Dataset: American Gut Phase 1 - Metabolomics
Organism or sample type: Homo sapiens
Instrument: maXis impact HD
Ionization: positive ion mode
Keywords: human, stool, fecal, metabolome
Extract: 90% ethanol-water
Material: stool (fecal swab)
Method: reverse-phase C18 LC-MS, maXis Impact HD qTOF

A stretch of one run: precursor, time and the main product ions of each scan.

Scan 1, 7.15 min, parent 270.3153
270.3161 1.000,
95.0833 0.086,
141.1623 0.084,
121.1042 0.056,
85.1021 0.053,
143.0689 0.051

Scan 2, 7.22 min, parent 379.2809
379.2773 1.000,
81.0741 0.126,
364.3783 0.120,
227.1954 0.092,
365.3070 0.075,
363.3421 0.067,
109.0956 0.061,
160.9906 0.061,
148.0847 0.059

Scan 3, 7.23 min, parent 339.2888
339.2897 1.000,
208.1357 0.135,
337.2531 0.126,
109.1015 0.123,
81.0710 0.110,
79.0530 0.107,
337.0605 0.107,
126.1341 0.101,
169.1605 0.086,
95.0840 0.083

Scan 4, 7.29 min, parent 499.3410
499.3396 1.000,
479.3897 0.448,
497.3363 0.293,
480.3993 0.220,
109.1030 0.211,
307.2632 0.208,
497.4221 0.200,
496.4110 0.186,
95.0838 0.177,
133.0867 0.172

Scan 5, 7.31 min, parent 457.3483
457.3511 1.000,
357.2771 0.202,
147.1170 0.064,
307.2595 0.042,
97.1003 0.038,
165.1714 0.037,
195.1345 0.037,
193.0928 0.028,
334.2733 0.028,
175.0335 0.027

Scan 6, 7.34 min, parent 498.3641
283.2634 1.000,
284.2664 0.265,
89.0587 0.137,
495.3375 0.089,
239.2348 0.053,
479.3882 0.052,
133.0852 0.050,
492.3275 0.048,
496.3399 0.042,
87.0421 0.040

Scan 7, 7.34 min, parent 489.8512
283.2626 1.000,
284.2652 0.305,
171.1368 0.163,
133.0829 0.145,
239.2337 0.080,
89.0574 0.071,
177.1104 0.058,
285.2763 0.055,
87.0431 0.055,
283.2277 0.045

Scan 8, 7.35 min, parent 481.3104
283.2622 1.000,
481.3076 0.849,
133.0846 0.207,
284.2664 0.173,
89.0593 0.148,
177.1098 0.078,
479.3333 0.069,
239.2355 0.053,
221.1367 0.038,
90.0614 0.034

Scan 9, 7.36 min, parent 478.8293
283.2631 1.000,
284.2667 0.234,
89.0589 0.166,
133.0843 0.082,
239.2379 0.061,
177.1105 0.045

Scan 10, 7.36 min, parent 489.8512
283.2625 1.000,
284.2655 0.219,
488.3037 0.120,
133.0851 0.083,
177.1138 0.075,
171.1403 0.043,
487.3354 0.043,
89.0575 0.042,
83.0863 0.034,
95.0848 0.033

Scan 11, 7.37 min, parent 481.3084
481.3064 1.000,
283.2629 0.771,
284.2656 0.167,
133.0851 0.111,
89.0594 0.083,
177.1116 0.054,
221.1372 0.042,
479.3352 0.038,
239.2346 0.028

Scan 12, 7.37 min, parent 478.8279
283.2627 1.000,
284.2635 0.162,
89.0603 0.136,
133.0847 0.125,
177.1099 0.073,
239.2368 0.053,
470.3200 0.052,
221.1354 0.051,
351.2020 0.046,
155.0969 0.035

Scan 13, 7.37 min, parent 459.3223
283.2632 1.000,
89.0596 0.348,
133.0846 0.275,
284.2647 0.177,
177.1112 0.153,
457.3469 0.096,
109.1002 0.050,
87.0452 0.037,
239.2379 0.035,
80.0557 0.032

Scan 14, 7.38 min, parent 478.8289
283.2631 1.000,
284.2664 0.196,
133.0844 0.157,
239.2370 0.093,
177.1109 0.078,
89.0606 0.071,
188.0992 0.054,
123.1135 0.050,
95.0868 0.048,
232.1269 0.042

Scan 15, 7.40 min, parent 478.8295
283.2615 1.000,
284.2664 0.182,
89.0596 0.137,
177.1137 0.107,
221.1358 0.088,
255.2252 0.087,
470.8160 0.077,
166.0895 0.053,
470.3173 0.051,
239.2405 0.050

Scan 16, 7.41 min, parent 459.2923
459.2957 1.000,
283.2628 0.538,
133.0844 0.156,
284.2662 0.156,
89.0579 0.135,
177.1114 0.123,
457.3421 0.040,
109.0994 0.038,
283.1707 0.026,
456.2834 0.023

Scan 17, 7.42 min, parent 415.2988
283.2653 1.000,
89.0581 0.417,
133.0868 0.276,
284.2619 0.276,
413.3326 0.272,
95.0869 0.218,
412.7548 0.167,
79.0552 0.151,
221.1338 0.147,
220.1067 0.138

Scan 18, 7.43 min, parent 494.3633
255.2326 1.000,
309.2785 0.187,
256.2332 0.169,
283.2604 0.169,
157.1258 0.153,
284.2927 0.138,
135.1134 0.129,
415.2680 0.126,
111.1124 0.123,
98.0839 0.114

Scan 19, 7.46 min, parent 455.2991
455.2930 1.000,
171.1364 0.215,
373.2670 0.146,
283.2594 0.127,
333.2769 0.123,
131.0905 0.120,
145.1026 0.117,
95.0834 0.114,
195.0657 0.111,
81.0722 0.108

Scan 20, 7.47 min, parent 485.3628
485.3643 1.000,
336.3311 0.263,
309.2803 0.232,
133.0847 0.178,
106.0612 0.135,
235.2369 0.101,
313.2702 0.101,
95.0843 0.098,
283.2402 0.098,
203.0480 0.094

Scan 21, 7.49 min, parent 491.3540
283.2632 1.000,
284.2680 0.161,
309.2836 0.120,
255.2242 0.077,
133.0849 0.072,
103.0407 0.048,
80.0576 0.036,
363.1803 0.034,
399.3263 0.033,
455.3464 0.032

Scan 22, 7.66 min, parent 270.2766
270.2791 1.000,
139.1110 0.043,
251.1987 0.036,
116.0599 0.031,
85.0929 0.025

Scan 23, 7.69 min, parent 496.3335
283.2620 1.000,
496.3290 0.427,
133.0857 0.279,
373.2147 0.166,
284.2695 0.158,
477.3854 0.130,
177.1120 0.094,
144.0764 0.087,
494.4079 0.081,
485.8550 0.077

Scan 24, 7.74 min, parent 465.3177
465.3217 1.000,
405.2930 0.150,
417.1765 0.119,
377.2133 0.104,
227.1974 0.093,
425.1987 0.093,
445.3787 0.090,
446.3729 0.088,
243.1572 0.081,
310.2806 0.081

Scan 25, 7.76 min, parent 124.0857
124.0855 1.000,
78.0328 0.087,
84.0538 0.081

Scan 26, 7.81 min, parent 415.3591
151.0757 1.000,
309.2784 0.128,
177.0885 0.106,
205.1207 0.092,
191.1027 0.089,
415.3612 0.049,
413.2875 0.040,
152.0758 0.038,
255.2099 0.036,
127.1466 0.035

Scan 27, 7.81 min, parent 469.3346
469.3309 1.000,
188.0710 0.304,
187.0364 0.225,
177.1692 0.171,
159.0927 0.130,
466.5246 0.130,
163.0600 0.119,
466.8264 0.119,
87.0425 0.116,
467.2974 0.113

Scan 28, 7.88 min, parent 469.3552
467.2416 1.000,
305.1196 0.900,
122.1101 0.850,
191.1770 0.850,
368.2554 0.850,
189.1634 0.825,
123.1218 0.800,
212.2370 0.800,
219.8774 0.750,
466.3208 0.725

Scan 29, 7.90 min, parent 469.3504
469.3523 1.000,
311.2899 0.159,
467.3006 0.142,
407.2971 0.132,
289.2961 0.124,
229.1858 0.118,
224.0758 0.116,
228.1989 0.116,
466.5085 0.105,
467.3980 0.097

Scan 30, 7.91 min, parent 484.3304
311.2930 1.000,
312.2993 0.146,
133.0859 0.132,
482.4026 0.127,
313.3060 0.119,
95.0874 0.112,
177.1133 0.112,
166.0906 0.094,
117.0919 0.062,
227.1759 0.059

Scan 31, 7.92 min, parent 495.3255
495.3223 1.000,
311.2935 0.718,
312.2972 0.139,
133.0846 0.133,
89.0591 0.131,
177.1115 0.097,
221.1376 0.043,
267.2654 0.038,
102.0661 0.035,
124.0811 0.025

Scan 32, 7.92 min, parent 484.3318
311.2942 1.000,
312.2977 0.212,
188.1023 0.084,
267.2643 0.067,
95.0851 0.048,
133.0872 0.047,
144.0776 0.033,
313.2981 0.032,
464.3919 0.032

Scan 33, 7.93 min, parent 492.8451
311.2941 1.000,
89.0579 0.214,
312.2984 0.171,
133.0839 0.159,
177.1126 0.091,
221.1407 0.072,
87.0445 0.058,
144.0770 0.052,
134.0885 0.043,
477.3862 0.036

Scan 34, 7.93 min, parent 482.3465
311.2950 1.000,
312.2966 0.281,
480.3028 0.161,
267.2655 0.082,
188.1042 0.072,
177.1103 0.060,
144.0753 0.045,
464.3933 0.045,
89.0586 0.040,
97.1004 0.038

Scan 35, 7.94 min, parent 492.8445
311.2941 1.000,
312.2993 0.240,
133.0845 0.170,
89.0592 0.163,
177.1125 0.075,
267.2659 0.074,
83.0870 0.051,
87.0444 0.048,
351.2041 0.041,
484.8457 0.037

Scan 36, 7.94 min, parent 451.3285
311.2952 1.000,
312.2999 0.213,
133.0835 0.182,
227.2017 0.161,
89.0606 0.146,
171.1334 0.104,
177.1154 0.090,
87.0420 0.066,
85.0990 0.063,
134.0841 0.056

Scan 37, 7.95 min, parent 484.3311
311.2929 1.000,
312.2975 0.230,
267.2650 0.085,
166.0887 0.058,
144.0807 0.054,
85.1022 0.048,
81.0718 0.044,
89.0584 0.042,
109.1006 0.039,
177.1165 0.038

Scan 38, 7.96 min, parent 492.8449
311.2928 1.000,
312.3017 0.288,
133.0842 0.206,
177.1098 0.137,
109.1020 0.090,
89.0615 0.068,
171.1369 0.066,
265.1649 0.056,
311.2279 0.048,
267.2703 0.046

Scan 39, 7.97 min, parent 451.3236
311.2939 1.000,
133.0844 0.323,
89.0581 0.313,
177.1157 0.224,
312.2979 0.176,
171.1417 0.171,
227.2025 0.144,
449.1935 0.139,
98.9836 0.109,
327.1953 0.092

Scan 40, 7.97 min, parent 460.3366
311.2950 1.000,
312.2986 0.257,
283.2599 0.172,
313.2910 0.131,
188.1013 0.123,
227.2040 0.111,
458.4021 0.092,
203.1065 0.090,
318.1921 0.090,
457.7199 0.090

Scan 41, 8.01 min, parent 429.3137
311.2923 1.000,
133.0848 0.278,
312.2992 0.161,
89.0601 0.145,
120.0924 0.142,
426.7774 0.139,
427.3062 0.139,
127.1138 0.107,
183.9950 0.098,
196.9827 0.098

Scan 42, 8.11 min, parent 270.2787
270.2795 1.000,
79.0541 0.064,
95.0766 0.044,
228.1339 0.044,
158.9357 0.035,
83.0853 0.033

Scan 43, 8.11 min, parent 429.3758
165.0917 1.000,
311.2922 0.573,
338.2290 0.139,
427.3064 0.124,
151.0718 0.103,
191.1008 0.100,
83.0888 0.097,
133.0873 0.091,
215.1439 0.091,
212.1195 0.085

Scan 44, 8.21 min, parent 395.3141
395.3109 1.000,
166.0882 0.090,
145.0978 0.080,
393.3230 0.069,
196.1090 0.064,
98.9798 0.062,
379.3129 0.049,
90.0532 0.044

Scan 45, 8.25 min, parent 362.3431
362.3424 1.000,
142.1204 0.096,
114.0788 0.081,
306.2812 0.081,
198.8320 0.075,
325.1616 0.051,
345.2793 0.051

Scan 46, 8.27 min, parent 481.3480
481.3471 1.000,
312.2915 0.186,
227.1932 0.179,
311.2998 0.175,
283.2641 0.119,
392.4409 0.116,
195.1205 0.112,
199.1827 0.112,
461.4063 0.112,
173.1164 0.105

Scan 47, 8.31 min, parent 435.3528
98.9832 1.000,
311.2899 0.123,
197.0101 0.097,
100.9924 0.078,
198.9861 0.074,
80.9730 0.072,
214.0162 0.062,
116.9798 0.060,
377.2662 0.060,
183.9953 0.056

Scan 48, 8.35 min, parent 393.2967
393.2978 1.000,
149.0213 0.153,
107.0822 0.092,
391.1985 0.092,
181.0968 0.084,
93.0691 0.082,
109.1031 0.082,
359.1392 0.082,
318.9078 0.056,
149.1299 0.054

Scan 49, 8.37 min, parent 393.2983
393.3008 1.000,
109.1029 0.156,
347.1742 0.122,
149.0175 0.101,
81.0654 0.098,
167.0320 0.089,
377.3341 0.086,
209.0906 0.076,
341.3129 0.070,
350.1296 0.070

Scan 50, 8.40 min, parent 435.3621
98.9838 1.000,
267.1733 0.140,
433.3026 0.103,
100.9852 0.072,
157.1248 0.072,
213.0145 0.062,
197.0049 0.054,
81.0706 0.047,
282.1331 0.041,
103.0688 0.038

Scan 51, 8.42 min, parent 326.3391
326.3439 1.000,
284.2969 0.504,
285.2989 0.164,
192.1157 0.123,
324.3205 0.100,
95.0883 0.086,
83.0829 0.084,
199.0399 0.081,
285.2469 0.078,
284.8767 0.075

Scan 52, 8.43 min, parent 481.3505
481.3520 1.000,
283.1891 0.085,
206.1095 0.083,
399.2571 0.074,
126.0248 0.067,
233.1779 0.067,
284.2931 0.067,
436.4524 0.067,
464.4012 0.067,
363.9027 0.065

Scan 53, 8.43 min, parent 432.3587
191.1052 1.000,
432.3587 0.807,
164.0839 0.326,
98.9833 0.311,
192.1118 0.161,
152.0824 0.149,
430.3671 0.140,
165.0859 0.127,
189.0888 0.117,
190.0956 0.083

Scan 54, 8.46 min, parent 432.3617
191.1064 1.000,
432.3597 0.907,
98.9835 0.431,
164.0812 0.261,
192.1118 0.109,
189.0919 0.093,
190.0920 0.091,
179.0030 0.082,
123.0805 0.075,
415.2123 0.073

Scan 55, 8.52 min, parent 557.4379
557.4415 1.000,
555.3869 0.878,
173.1497 0.085,
117.0879 0.084,
233.1722 0.081,
554.4043 0.079,
175.1339 0.074,
86.0614 0.054,
117.0525 0.048,
482.4127 0.046

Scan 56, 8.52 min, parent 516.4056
513.4092 1.000,
516.4052 0.603,
514.4162 0.586,
498.3954 0.188,
499.3929 0.159,
132.0662 0.081,
439.3524 0.071,
456.3915 0.065,
452.3898 0.064,
130.0474 0.055

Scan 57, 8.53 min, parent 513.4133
513.4142 1.000,
511.3601 0.623,
498.3865 0.058,
117.0926 0.039,
511.4262 0.037,
130.0507 0.026,
142.0245 0.026,
339.2895 0.025,
300.2627 0.024,
373.7173 0.023

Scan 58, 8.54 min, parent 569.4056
569.4041 1.000,
115.1081 0.260,
185.1329 0.243,
117.0894 0.228,
81.0287 0.199,
173.1503 0.161,
243.1711 0.128,
214.1533 0.126,
233.1771 0.124,
289.2332 0.109

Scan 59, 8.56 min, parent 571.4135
569.4017 1.000,
115.1100 0.532,
571.4091 0.444,
173.1512 0.411,
185.1363 0.274,
81.0301 0.269,
214.1553 0.201,
233.1734 0.186,
568.4185 0.127,
175.1324 0.111

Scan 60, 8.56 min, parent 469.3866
469.3889 1.000,
467.3312 0.245,
466.5332 0.175,
466.2982 0.086,
452.4511 0.082,
467.5482 0.074,
400.3960 0.071,
423.6871 0.060,
205.1208 0.056,
241.2004 0.051

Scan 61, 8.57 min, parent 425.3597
425.3561 1.000,
384.7377 0.135,
423.4070 0.111,
85.0279 0.102,
380.1786 0.099,
220.2061 0.087,
233.1804 0.078,
117.0675 0.072,
405.3632 0.072,
105.0708 0.063

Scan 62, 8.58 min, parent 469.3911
469.3893 1.000,
467.3338 0.343,
466.5200 0.164,
125.0388 0.057,
291.1013 0.057,
299.2543 0.057,
93.0697 0.053,
311.7032 0.053,
344.1895 0.045,
459.7133 0.045

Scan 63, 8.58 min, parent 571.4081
569.4074 1.000,
115.1121 0.704,
185.1321 0.432,
117.0899 0.429,
173.1487 0.204,
86.0642 0.172,
271.2086 0.166,
301.2209 0.166,
197.1330 0.160,
87.0418 0.145

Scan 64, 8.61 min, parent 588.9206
227.1975 1.000,
228.2038 0.247,
586.0435 0.177,
558.0258 0.159,
586.4488 0.157,
311.2965 0.135,
352.2528 0.135,
233.1616 0.108,
199.1287 0.104,
586.9149 0.096

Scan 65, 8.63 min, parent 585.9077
227.1981 1.000,
228.2008 0.274,
585.9042 0.225,
582.9127 0.181,
582.4053 0.163,
199.1654 0.124,
199.1310 0.109,
582.3643 0.109,
95.0842 0.091,
133.0744 0.091

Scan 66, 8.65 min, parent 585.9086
227.1980 1.000,
585.9135 0.349,
228.2026 0.295,
117.0880 0.110,
199.1322 0.090,
186.0983 0.085,
465.2764 0.070,
583.4324 0.070,
243.8886 0.065,
302.7175 0.065

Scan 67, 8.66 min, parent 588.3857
588.3870 1.000,
227.2028 0.507,
228.2038 0.199,
586.4094 0.146,
586.0508 0.091,
87.0454 0.075,
585.8882 0.072,
186.1039 0.065,
585.4139 0.065,
475.9781 0.065

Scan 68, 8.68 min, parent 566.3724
566.3745 1.000,
227.1989 0.469,
282.2771 0.097,
177.1119 0.074,
95.0840 0.073,
564.4061 0.060,
283.2829 0.042,
255.2290 0.040,
199.1630 0.038,
446.2985 0.037

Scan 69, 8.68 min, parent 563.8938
227.1998 1.000,
282.2815 0.463,
228.2028 0.271,
561.3193 0.255,
310.3113 0.166,
562.3297 0.151,
311.2941 0.149,
97.1017 0.131,
283.2804 0.113,
117.0919 0.109

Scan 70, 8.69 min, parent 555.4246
555.4240 1.000,
227.1991 0.099,
296.2703 0.038,
89.0583 0.034,
190.8999 0.031,
133.0845 0.030,
81.0675 0.025,
259.2379 0.022,
183.1730 0.021,
536.5148 0.019

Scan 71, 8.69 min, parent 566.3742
566.3736 1.000,
227.1982 0.222,
283.2820 0.074,
282.2704 0.069,
310.3091 0.060,
265.2489 0.043,
564.5585 0.039,
518.3301 0.037,
89.0603 0.036,
233.1663 0.032

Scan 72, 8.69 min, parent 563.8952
227.2014 1.000,
561.3204 0.516,
282.2783 0.229,
563.8920 0.186,
311.3371 0.143,
561.3710 0.126,
561.4988 0.122,
168.2076 0.117,
172.1168 0.110,
562.3189 0.110

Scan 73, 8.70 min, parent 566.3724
566.3696 1.000,
227.1994 0.228,
282.2780 0.115,
563.8976 0.083,
564.3934 0.081,
310.3116 0.077,
228.2037 0.075,
265.2566 0.045,
109.1032 0.040,
255.2311 0.038

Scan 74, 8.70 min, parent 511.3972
511.3977 1.000,
508.5431 0.166,
508.5868 0.096,
509.5631 0.087,
142.0266 0.084,
256.2610 0.084,
125.0999 0.076,
509.4812 0.067,
227.2045 0.063,
215.1780 0.061

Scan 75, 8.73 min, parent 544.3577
544.3628 1.000,
227.2008 0.258,
255.2412 0.114,
200.1213 0.094,
366.2670 0.094,
429.7776 0.082,
362.2511 0.076,
313.3012 0.072,
428.4044 0.072,
501.2267 0.072

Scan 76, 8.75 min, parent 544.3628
544.3606 1.000,
541.5282 0.121,
227.2004 0.110,
117.0920 0.106,
228.2060 0.104,
414.4109 0.099,
494.4045 0.095,
289.3051 0.090,
177.1131 0.081,
87.0460 0.077

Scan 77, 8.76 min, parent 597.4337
597.4348 1.000,
173.1521 0.015,
117.0907 0.015,
243.1791 0.013,
185.1350 0.010,
81.0318 0.010,
87.0436 0.009,
233.1721 0.008,
115.1120 0.007,
101.0958 0.007

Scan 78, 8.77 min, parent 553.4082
553.4082 1.000,
311.2936 0.090,
551.3769 0.087,
551.5256 0.078,
550.6199 0.055,
551.4422 0.048,
533.4645 0.045,
117.0885 0.044,
551.7124 0.040,
87.0428 0.039

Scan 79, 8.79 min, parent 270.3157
270.3124 1.000,
85.1040 0.062,
268.2598 0.056,
111.0734 0.052,
88.9974 0.047

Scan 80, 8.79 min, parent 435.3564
98.9841 1.000,
267.1692 0.132,
433.2992 0.130,
116.9936 0.054,
197.0148 0.053,
265.0935 0.042,
178.9417 0.041,
161.0564 0.036,
178.9937 0.036,
116.9679 0.035

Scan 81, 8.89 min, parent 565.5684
282.2787 1.000,
310.3104 0.694,
565.5707 0.588,
309.3271 0.178,
283.2867 0.166,
299.3017 0.166,
311.3171 0.141,
327.3351 0.127,
281.2936 0.110,
562.3207 0.089

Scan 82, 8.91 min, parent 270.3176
270.3148 1.000,
128.0616 0.085,
138.0901 0.060,
109.1023 0.056,
226.2508 0.053,
97.1011 0.051,
101.0544 0.044,
85.0996 0.032

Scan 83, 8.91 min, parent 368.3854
368.3888 1.000,
200.1999 0.092,
144.1381 0.081,
350.3495 0.079,
366.3745 0.074,
331.3360 0.064,
266.9980 0.061,
223.0291 0.056,
289.2870 0.051,
295.1455 0.043

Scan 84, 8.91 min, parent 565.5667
565.5678 1.000,
310.3105 0.901,
282.2784 0.844,
281.2956 0.266,
311.3122 0.217,
283.2801 0.178,
309.3282 0.146,
299.3055 0.131,
327.3368 0.121,
117.0905 0.096

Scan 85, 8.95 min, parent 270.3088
270.3143 1.000,
270.2803 0.457,
269.1500 0.072

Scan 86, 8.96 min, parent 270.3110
270.3150 1.000,
141.0912 0.044,
111.0825 0.031,
113.0917 0.029,
135.0675 0.028,
268.8106 0.027,
83.0823 0.026,
125.0787 0.022,
253.1548 0.020,
113.1343 0.019

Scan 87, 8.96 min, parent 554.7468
117.0899 1.000,
349.2565 0.274,
175.1336 0.230,
273.1932 0.213,
81.0306 0.210,
87.0451 0.207,
233.1716 0.204,
176.1390 0.163,
257.2183 0.152,
215.1490 0.140

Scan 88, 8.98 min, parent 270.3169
270.3153 1.000,
244.0883 0.050,
183.0905 0.048,
251.2022 0.048,
81.0661 0.045,
195.1291 0.041,
225.1069 0.034

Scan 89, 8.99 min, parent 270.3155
270.3159 1.000,
200.0623 0.034,
95.0838 0.024,
152.0601 0.022,
163.1308 0.020,
251.2335 0.017

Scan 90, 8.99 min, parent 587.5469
587.5521 1.000,
586.0294 0.137,
471.2862 0.104,
199.1311 0.085,
475.1753 0.083,
540.2584 0.081,
558.0046 0.073,
103.0730 0.071,
167.1426 0.071,
170.0208 0.071

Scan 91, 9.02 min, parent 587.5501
587.5491 1.000,
566.5564 0.106,
87.0431 0.105,
584.7390 0.092,
585.4724 0.092,
203.1033 0.091,
558.0150 0.080,
325.8824 0.079,
584.4521 0.065,
173.1149 0.056

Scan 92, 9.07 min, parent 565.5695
565.5667 1.000,
282.2793 0.737,
310.3103 0.727,
327.3340 0.166,
311.3125 0.154,
299.3044 0.133,
281.2945 0.121,
283.2822 0.120,
309.3272 0.120,
328.3418 0.044

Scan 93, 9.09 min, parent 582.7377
580.3875 1.000,
580.8935 0.414,
255.2275 0.231,
558.0101 0.195,
117.0919 0.180,
324.2872 0.176,
175.1341 0.156,
227.2001 0.154,
580.5495 0.154,
310.3133 0.103

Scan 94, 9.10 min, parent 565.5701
565.5668 1.000,
310.3091 0.652,
282.2784 0.579,
299.3045 0.148,
311.3145 0.122,
327.3371 0.122,
281.2937 0.103,
283.2812 0.085,
309.3269 0.063,
328.3403 0.055

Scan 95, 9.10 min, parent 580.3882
580.3870 1.000,
296.2586 0.290,
255.2311 0.203,
117.0883 0.192,
302.2224 0.188,
332.2396 0.185,
133.0837 0.178,
466.3073 0.170,
577.4908 0.170,
321.2997 0.167

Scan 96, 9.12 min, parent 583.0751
580.8906 1.000,
580.3853 0.850,
581.3962 0.399,
558.0054 0.156,
117.0868 0.150,
324.2908 0.141,
371.2518 0.122,
123.1140 0.114,
233.1731 0.112,
176.1322 0.110

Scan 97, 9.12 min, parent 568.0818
310.3082 1.000,
282.2781 0.974,
565.5686 0.700,
311.3123 0.308,
566.5741 0.279,
283.2803 0.236,
299.3027 0.192,
281.2941 0.165,
309.3248 0.152,
327.3330 0.131

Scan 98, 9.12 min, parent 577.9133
117.0882 1.000,
255.2296 0.695,
575.4100 0.641,
175.1334 0.466,
577.9161 0.408,
576.3768 0.345,
296.2552 0.327,
273.1711 0.265,
81.0320 0.251,
109.1023 0.247

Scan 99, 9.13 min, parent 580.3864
580.3860 1.000,
227.1978 0.303,
255.2283 0.265,
81.0311 0.199,
186.1247 0.197,
310.3067 0.192,
175.1316 0.181,
283.2630 0.152,
578.4201 0.145,
99.0777 0.129

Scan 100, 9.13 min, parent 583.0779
580.3893 1.000,
580.8873 0.349,
581.3931 0.257,
117.0896 0.163,
282.2816 0.124,
558.0082 0.113,
186.1225 0.103,
215.1420 0.103,
81.0295 0.102,
116.0792 0.099

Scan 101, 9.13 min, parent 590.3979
587.5469 1.000,
588.5513 0.361,
590.3988 0.279,
588.3780 0.213,
310.3114 0.184,
175.1300 0.171,
117.0925 0.095,
587.4031 0.095,
327.3400 0.079,
587.8619 0.069

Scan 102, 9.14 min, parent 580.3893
580.3909 1.000,
215.1418 0.227,
117.0899 0.208,
310.3119 0.205,
578.4288 0.205,
99.0796 0.195,
233.1703 0.154,
244.1654 0.151,
322.2096 0.151,
325.3153 0.141

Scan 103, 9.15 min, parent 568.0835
282.2791 1.000,
310.3105 0.980,
565.5678 0.811,
566.5728 0.381,
283.2809 0.233,
311.3147 0.201,
327.3366 0.179,
281.2965 0.160,
309.3223 0.144,
299.3064 0.129

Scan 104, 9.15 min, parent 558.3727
558.3801 1.000,
556.3794 0.422,
124.0869 0.329,
87.0424 0.249,
190.8997 0.229,
125.0887 0.201,
555.9086 0.201,
515.3133 0.193,
309.2005 0.173,
201.1660 0.149

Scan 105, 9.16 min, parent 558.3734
558.3788 1.000,
556.3729 0.481,
255.2295 0.313,
228.2022 0.279,
227.2004 0.253,
124.0867 0.202,
136.0000 0.189,
515.3278 0.176,
233.1742 0.172,
224.2402 0.167

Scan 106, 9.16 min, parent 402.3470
402.3463 1.000,
177.0876 0.365,
344.3260 0.219,
137.0560 0.210,
150.0958 0.137,
400.3076 0.122,
150.0737 0.112,
152.0719 0.106,
191.1069 0.091,
321.8206 0.088

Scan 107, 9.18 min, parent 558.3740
558.3736 1.000,
87.0433 0.231,
555.3940 0.224,
283.2662 0.192,
227.2027 0.189,
556.3749 0.189,
163.0419 0.178,
117.0908 0.150,
137.1321 0.140,
176.1148 0.136

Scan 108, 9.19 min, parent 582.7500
579.5447 1.000,
81.0310 0.961,
580.3815 0.870,
310.3060 0.818,
559.3724 0.610,
438.2983 0.584,
545.3771 0.558,
165.1491 0.545,
580.5484 0.532,
150.0425 0.493

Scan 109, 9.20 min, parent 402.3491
402.3522 1.000,
177.0907 0.411,
137.0571 0.343,
178.0959 0.107,
220.0660 0.060,
400.2664 0.058,
400.3813 0.058,
214.9160 0.049,
83.0705 0.044,
135.0786 0.040

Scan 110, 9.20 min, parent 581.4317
581.4391 1.000,
297.2606 0.088,
282.2751 0.083,
185.1122 0.070,
117.0900 0.067,
233.1697 0.066,
158.1349 0.065,
579.5227 0.057,
200.1213 0.055,
186.1225 0.054

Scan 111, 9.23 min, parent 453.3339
187.0352 1.000,
453.3376 0.841,
99.0782 0.115,
182.1022 0.067,
189.9952 0.067,
98.9885 0.065,
188.0471 0.062,
227.1520 0.060,
381.7990 0.058,
220.0964 0.053

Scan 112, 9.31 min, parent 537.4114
537.4137 1.000,
282.2770 0.744,
283.2815 0.232,
299.3074 0.219,
281.2937 0.177,
300.3127 0.131,
284.3167 0.116,
191.8389 0.110,
355.0713 0.110,
256.2660 0.104

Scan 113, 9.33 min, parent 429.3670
429.3706 1.000,
427.3029 0.635,
165.0932 0.310,
427.2714 0.235,
167.0705 0.219,
177.0911 0.181,
166.0908 0.133,
151.0712 0.113,
205.1203 0.113,
149.0952 0.087

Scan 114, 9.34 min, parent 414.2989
414.3023 1.000,
339.2702 0.136,
244.2115 0.123,
291.0251 0.095,
244.1795 0.093,
171.1181 0.085,
345.3309 0.085,
175.1499 0.083,
203.1755 0.083,
149.1124 0.080

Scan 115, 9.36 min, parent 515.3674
513.3361 1.000,
513.5072 0.911,
497.3458 0.800,
291.8312 0.756,
494.4702 0.756,
271.2791 0.711,
205.1863 0.667,
513.4533 0.667,
469.3104 0.644,
165.0892 0.622

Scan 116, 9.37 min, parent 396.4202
396.4230 1.000,
200.2026 0.116,
314.2636 0.111,
349.2725 0.099,
393.9545 0.088,
133.0907 0.068,
359.3308 0.062,
352.1287 0.054,
376.3165 0.054,
394.2086 0.051

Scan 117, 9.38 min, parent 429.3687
429.3690 1.000,
427.3040 0.616,
165.0895 0.460,
149.0933 0.324,
163.1089 0.200,
205.1235 0.168,
167.0674 0.145,
151.0759 0.142,
386.3478 0.140,
109.1081 0.121

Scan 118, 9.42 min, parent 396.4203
396.4221 1.000,
394.2032 0.063,
296.3005 0.053,
216.0589 0.052,
268.1342 0.044,
379.2939 0.041,
195.1187 0.037,
308.9426 0.034,
301.2476 0.031,
172.1735 0.029
